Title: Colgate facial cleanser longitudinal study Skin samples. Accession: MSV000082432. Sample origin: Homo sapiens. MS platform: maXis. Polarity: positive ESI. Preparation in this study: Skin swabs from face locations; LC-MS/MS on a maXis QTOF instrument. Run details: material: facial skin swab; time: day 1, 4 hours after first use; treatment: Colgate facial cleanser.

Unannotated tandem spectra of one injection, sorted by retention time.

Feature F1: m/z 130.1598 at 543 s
intense (>40%): [130.159]
moderate (10-40%): [130.061]
faint (<10%): [130.090]

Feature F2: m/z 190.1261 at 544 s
intense (>40%): [190.124]
moderate (10-40%): [117.052; 97.103]

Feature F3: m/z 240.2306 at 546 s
intense (>40%): [200.136; 177.129; 175.147; 164.077; 125.095; 123.078]

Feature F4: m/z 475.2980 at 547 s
intense (>40%): [475.305; 419.229; 307.112; 163.073]
moderate (10-40%): [473.309; 420.241; 417.216; 364.174; 363.164; 254.046; 250.249; 239.119; 207.065; 199.167; 147.084; 125.095; 109.103; 105.036]

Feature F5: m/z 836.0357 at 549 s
intense (>40%): [836.029; 808.000; 233.173; 175.131; 117.091]
moderate (10-40%): [833.585; 675.974; 550.505; 523.372; 503.301; 359.947; 313.197; 283.270; 271.181; 267.229; 215.172; 205.124; 115.075]

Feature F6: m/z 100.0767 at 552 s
intense (>40%): [100.076]
moderate (10-40%): [100.112; 100.046]

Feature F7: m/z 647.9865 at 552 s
intense (>40%): [233.175; 175.133; 173.154; 117.091; 115.112]
moderate (10-40%): [349.258; 291.218; 234.180; 231.196; 174.156]
faint (<10%): [465.335; 407.301; 292.219; 176.134; 118.094; 116.117; 115.077; 101.098]

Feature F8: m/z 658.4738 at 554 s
intense (>40%): [173.154; 115.112]
moderate (10-40%): [233.176; 231.195; 214.155; 175.132; 174.157; 117.092]
faint (<10%): [429.284; 407.299; 301.218; 291.215; 289.237; 272.197; 243.175; 185.134; 116.115; 101.098]

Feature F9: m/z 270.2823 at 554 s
intense (>40%): [251.137; 205.127; 195.098; 193.122; 187.153; 141.089; 139.073; 135.115; 127.078; 123.079]
moderate (10-40%): [253.921; 153.087]

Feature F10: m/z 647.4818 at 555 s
intense (>40%): [233.175; 175.133; 173.154; 117.091; 115.112]
moderate (10-40%): [407.300; 349.258; 291.217; 231.196; 174.157; 115.076; 101.096]
faint (<10%): [465.340; 234.179; 176.137; 118.095; 116.117; 99.080]

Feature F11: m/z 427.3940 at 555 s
intense (>40%): [409.391; 371.337; 349.185; 339.309; 327.318; 270.232; 269.224; 229.200; 225.214; 222.139; 203.189; 197.011; 175.152; 165.093; 164.152; 157.079; 153.102; 147.120]

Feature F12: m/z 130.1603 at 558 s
intense (>40%): [130.158]
moderate (10-40%): [130.073; 129.052]

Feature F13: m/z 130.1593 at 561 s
intense (>40%): [130.160]
moderate (10-40%): [85.064]

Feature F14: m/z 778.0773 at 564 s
intense (>40%): [693.983]
moderate (10-40%): [778.081; 736.031; 694.983; 561.968]
faint (<10%): [737.021; 733.537; 581.980; 579.981; 541.959; 469.961; 449.954; 429.962; 297.925; 243.937; 227.198; 225.931; 117.096]

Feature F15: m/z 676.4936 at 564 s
intense (>40%): [233.188; 233.167; 175.142; 173.148; 117.094; 115.115]
moderate (10-40%): [407.326; 349.264; 349.243; 291.229; 291.207; 231.210; 231.186; 176.145; 176.127; 101.101]
faint (<10%): [174.149; 115.072]

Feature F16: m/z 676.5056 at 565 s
intense (>40%): [233.182; 175.139; 173.159; 173.137; 117.096; 115.116]
moderate (10-40%): [407.312; 349.267; 291.222; 233.148; 231.204; 231.172; 175.115; 115.102; 115.082; 101.098]
faint (<10%): [176.144; 174.163]

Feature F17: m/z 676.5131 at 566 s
intense (>40%): [233.170; 175.130; 173.150; 117.089; 115.110]
moderate (10-40%): [349.254; 291.211; 231.191; 176.134; 115.074]
faint (<10%): [407.288; 292.212; 234.173; 174.154; 173.115; 116.113; 101.094; 99.079]

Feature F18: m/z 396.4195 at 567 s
intense (>40%): [396.424]
moderate (10-40%): [379.248; 299.164; 221.149; 175.121; 173.136]
faint (<10%): [379.275; 362.279; 341.173; 339.323; 274.180; 261.256; 202.172; 199.073; 159.116; 145.087; 128.063; 124.094]

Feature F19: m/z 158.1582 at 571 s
intense (>40%): [158.155]
moderate (10-40%): [158.082]

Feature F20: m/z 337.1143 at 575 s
intense (>40%): [335.192; 309.261; 240.231; 235.149; 204.118; 195.148; 160.117; 109.102]
moderate (10-40%): [321.277; 303.700; 237.117; 232.177; 227.150; 223.106; 210.117; 179.089]

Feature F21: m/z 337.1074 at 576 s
intense (>40%): [337.103]
moderate (10-40%): [335.201; 322.321; 321.198; 306.121; 303.298; 268.243; 231.171; 203.081; 179.181; 109.105; 101.057]
faint (<10%): [279.155; 270.867]

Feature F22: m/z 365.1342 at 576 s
intense (>40%): [363.135; 287.156; 251.153; 251.047; 243.120; 213.161; 203.180; 165.098; 152.121; 99.116; 97.096]
moderate (10-40%): [346.140; 243.088; 241.105]

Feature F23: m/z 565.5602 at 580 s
intense (>40%): [310.313; 282.279; 281.295]
moderate (10-40%): [548.344; 328.341; 327.350; 311.324; 309.328; 300.304; 299.304; 228.196; 219.140; 199.167; 195.211; 183.141; 167.105; 157.125; 95.088]

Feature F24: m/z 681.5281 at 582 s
intense (>40%): [681.537]
moderate (10-40%): [679.524; 678.505; 641.983; 599.971; 597.971; 573.947; 552.342; 457.189; 455.328; 365.153; 305.280; 297.926; 265.151; 241.203; 175.133; 168.104; 81.067]

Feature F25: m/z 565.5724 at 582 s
intense (>40%): [565.565; 310.307; 282.275]
moderate (10-40%): [328.364; 327.335; 311.307; 299.312; 283.278; 281.298; 278.256; 123.123; 101.060]
faint (<10%): [563.376; 549.375; 328.340; 284.282; 264.264; 228.205]

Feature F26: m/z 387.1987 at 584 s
intense (>40%): [387.197]
moderate (10-40%): [385.299; 385.254; 342.202; 321.186; 223.057]
faint (<10%): [385.183; 341.181]

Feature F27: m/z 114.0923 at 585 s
intense (>40%): [114.092]
moderate (10-40%): [114.010]

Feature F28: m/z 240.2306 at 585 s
intense (>40%): [240.229]
moderate (10-40%): [223.170; 200.204; 183.079]
faint (<10%): [199.143]

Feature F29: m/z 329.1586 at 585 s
intense (>40%): [329.157]
moderate (10-40%): [327.342; 327.237; 310.025; 305.972; 293.166; 286.909; 274.140; 270.226; 269.250; 263.885; 263.231; 244.117; 213.169; 213.110; 207.115; 125.093; 124.081]

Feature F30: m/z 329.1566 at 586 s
intense (>40%): [329.156]
moderate (10-40%): [310.317; 292.204; 271.159; 270.280; 270.181; 241.158; 225.191; 215.136; 207.139; 189.128; 183.070; 153.126]
faint (<10%): [231.170; 225.147]

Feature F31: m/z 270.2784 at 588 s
intense (>40%): [270.281]
moderate (10-40%): [167.108]
faint (<10%): [268.267; 229.241; 228.232; 223.213; 219.212; 213.106; 212.204; 168.909; 137.092]

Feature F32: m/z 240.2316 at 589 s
intense (>40%): [240.234]
moderate (10-40%): [171.110; 165.086; 130.158; 123.085; 121.102; 106.992; 95.084]
faint (<10%): [221.157; 175.113; 163.106]

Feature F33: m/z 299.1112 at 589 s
intense (>40%): [299.109]
moderate (10-40%): [283.185; 281.131; 256.260; 251.166; 240.138; 127.077; 123.076]
faint (<10%): [263.253; 128.110]

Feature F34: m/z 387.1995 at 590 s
intense (>40%): [387.200]
moderate (10-40%): [385.262; 385.166; 329.204; 327.150; 223.056; 183.069; 177.048; 101.060]
faint (<10%): [367.173; 329.008; 291.187; 267.120; 255.122; 205.081]

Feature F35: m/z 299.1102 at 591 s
intense (>40%): [299.107]
moderate (10-40%): [297.241; 282.286; 256.257; 252.177; 247.141]
faint (<10%): [229.183]

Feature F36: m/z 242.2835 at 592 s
intense (>40%): [242.286]
faint (<10%): [167.111]

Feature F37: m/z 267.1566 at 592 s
intense (>40%): [267.156]
moderate (10-40%): [125.130; 111.077]
faint (<10%): [101.072]

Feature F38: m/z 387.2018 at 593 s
intense (>40%): [387.198; 385.294]
moderate (10-40%): [385.258; 385.175; 339.335; 273.045; 255.120; 253.100]
faint (<10%): [341.202; 171.133]

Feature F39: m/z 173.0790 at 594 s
intense (>40%): [173.080]
faint (<10%): [96.082]

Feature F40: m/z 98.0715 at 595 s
intense (>40%): [98.072]
faint (<10%): [98.216; 98.197; 98.161; 97.835]

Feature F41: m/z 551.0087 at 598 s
intense (>40%): [527.991; 526.982; 321.929; 151.982; 133.969; 117.960; 115.961; 95.009]
moderate (10-40%): [545.943; 527.481; 453.939; 452.943; 391.936; 320.921; 247.933; 245.942; 229.913; 166.951]

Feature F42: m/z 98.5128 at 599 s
intense (>40%): [97.008; 96.010; 88.004; 87.005]
moderate (10-40%): [92.949; 90.947; 84.963; 78.000]
faint (<10%): [90.022; 89.964]

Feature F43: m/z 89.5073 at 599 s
intense (>40%): [87.506; 87.005]
moderate (10-40%): [78.501]
faint (<10%): [88.005; 87.586; 87.143]

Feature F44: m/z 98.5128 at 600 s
intense (>40%): [87.006]
moderate (10-40%): [96.012; 89.012; 86.005; 82.998]
faint (<10%): [90.948; 89.958; 88.953]

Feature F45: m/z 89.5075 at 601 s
intense (>40%): [87.005]
faint (<10%): [86.011; 81.937; 79.022; 78.000]
